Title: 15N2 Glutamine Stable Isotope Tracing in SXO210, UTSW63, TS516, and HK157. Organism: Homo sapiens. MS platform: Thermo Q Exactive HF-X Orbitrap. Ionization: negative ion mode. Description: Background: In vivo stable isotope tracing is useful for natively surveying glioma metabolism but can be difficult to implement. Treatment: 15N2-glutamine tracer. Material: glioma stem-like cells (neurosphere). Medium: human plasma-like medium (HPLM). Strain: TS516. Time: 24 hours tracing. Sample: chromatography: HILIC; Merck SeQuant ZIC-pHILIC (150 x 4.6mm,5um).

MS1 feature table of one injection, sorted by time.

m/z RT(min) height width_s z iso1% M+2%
524.299 1.97 8.0e4 21 - - -
225.149 1.97 6.6e4 8 - - -
199.090 1.97 5.6e4 10 - - -
688.492 1.97 3.8e4 8 - - -
125.996 1.99 2.1e5 8 - - -
212.016 1.99 1.4e5 19 - - -
186.007 1.99 7.9e4 75 - - -
89.043 1.99 6.4e4 59 - - -
77.014 1.99 5.9e4 28 - - -
154.087 1.99 5.9e4 21 - - -
768.554 1.99 4.8e4 8 - - -
270.880 1.99 4.2e4 16 - - -
137.024 2.01 4.8e5 6 - - -
199.007 2.01 2.0e5 6 - - -
212.078 2.01 1.5e5 14 - - -
163.015 2.01 1.3e5 8 - - -
241.039 2.01 1.2e5 42 - - -
156.998 2.01 1.1e5 42 - - -
77.969 2.01 7.9e4 9 - - -
237.124 2.01 7.8e4 23 - - -
245.021 2.01 6.7e4 58 - - -
185.057 2.01 6.6e4 51 - - -
99.009 2.01 6.4e4 13 - - -
139.975 2.01 6.3e4 70 - - -
159.066 2.01 5.8e4 14 - - -
358.223 2.01 5.8e4 6 - - -
78.967 2.01 5.3e4 21 - - -
155.035 2.01 5.3e4 6 - - -
462.257 2.01 5.2e4 9 - - -
110.025 2.01 4.8e4 13 - - -
165.041 2.01 4.8e4 65 - - -
437.286 2.01 4.4e4 13 - - -
217.026 2.03 4.3e5 21 1 13 -
115.053 2.03 1.1e5 7 - - -
96.985 2.03 8.8e4 37 - - -
192.082 2.03 8.2e4 9 - - -
292.891 2.03 6.5e4 15 - - -
522.283 2.03 5.0e4 14 - - -
181.063 2.03 4.9e4 8 - - -
254.906 2.03 4.4e4 9 - - -
138.987 2.05 3.1e5 107 - - -
136.943 2.05 2.7e5 40 - - -
232.924 2.05 2.5e5 17 - - -
190.016 2.05 2.4e5 22 - - -
241.072 2.05 2.2e5 15 2 32 -
163.076 2.05 2.1e5 6 - - -
198.954 2.05 1.8e5 12 - - -
157.087 2.05 1.5e5 13 - - -
252.016 2.05 1.1e5 176 - - -
391.285 2.05 1.1e5 20 - - -
213.005 2.05 1.0e5 152 - - -
249.078 2.05 9.6e4 23 - - -
212.027 2.05 9.4e4 23 - - -
176.010 2.05 6.6e4 24 - - -
155.009 2.05 6.1e4 10 - - -
187.097 2.05 5.3e4 20 - - -
83.025 2.05 5.1e4 97 - - -
597.304 2.05 5.0e4 9 - - -
149.060 2.05 4.9e4 5 - - -
214.028 2.05 4.5e4 27 - - -
161.994 2.05 4.5e4 20 - - -
197.958 2.05 4.1e4 40 - - -
174.963 2.05 3.8e4 17 - - -
228.160 2.06 3.5e5 6 - - -
211.965 2.06 1.4e5 9 - - -
132.020 2.06 9.5e4 70 - - -
180.005 2.06 8.6e4 28 - - -
109.026 2.06 5.9e4 10 - - -
73.041 2.06 5.5e4 13 - - -
155.947 2.06 4.7e4 7 - - -
385.114 2.06 4.7e4 16 - - -
145.050 2.06 4.2e4 37 - - -
204.124 2.08 3.7e5 6 - - -
94.979 2.08 7.2e4 16 - - -
224.021 2.12 5.0e5 269 - - -
121.040 2.12 3.5e5 7 - - -
296.006 2.12 7.8e4 23 - - -
349.022 2.12 5.4e4 195 - - -
164.035 2.12 4.2e4 23 - - -
171.012 2.16 4.3e5 27 - - -
72.009 2.16 1.8e5 28 - - -
134.996 2.16 9.8e4 13 - - -
385.109 2.16 5.2e4 15 - - -
101.080 2.16 5.0e4 64 - - -
384.988 2.16 4.5e4 9 - - -
303.027 2.16 3.6e4 12 - - -
159.031 2.18 7.0e4 30 - - -
199.951 2.18 4.1e4 9 - - -
384.986 2.20 4.7e4 66 - - -
260.879 2.20 4.0e4 13 - - -
80.012 2.20 3.9e4 28 - - -
88.048 2.22 4.4e4 40 - - -
156.955 2.24 7.6e4 19 - - -
160.949 2.24 6.8e4 105 - - -
116.960 2.24 6.2e4 23 - - -
168.993 2.24 5.2e4 7 - - -
212.079 2.26 1.2e5 20 - - -
168.985 2.26 8.7e4 19 - - -
185.014 2.26 7.2e4 62 - - -
330.919 2.26 3.7e4 16 - - -
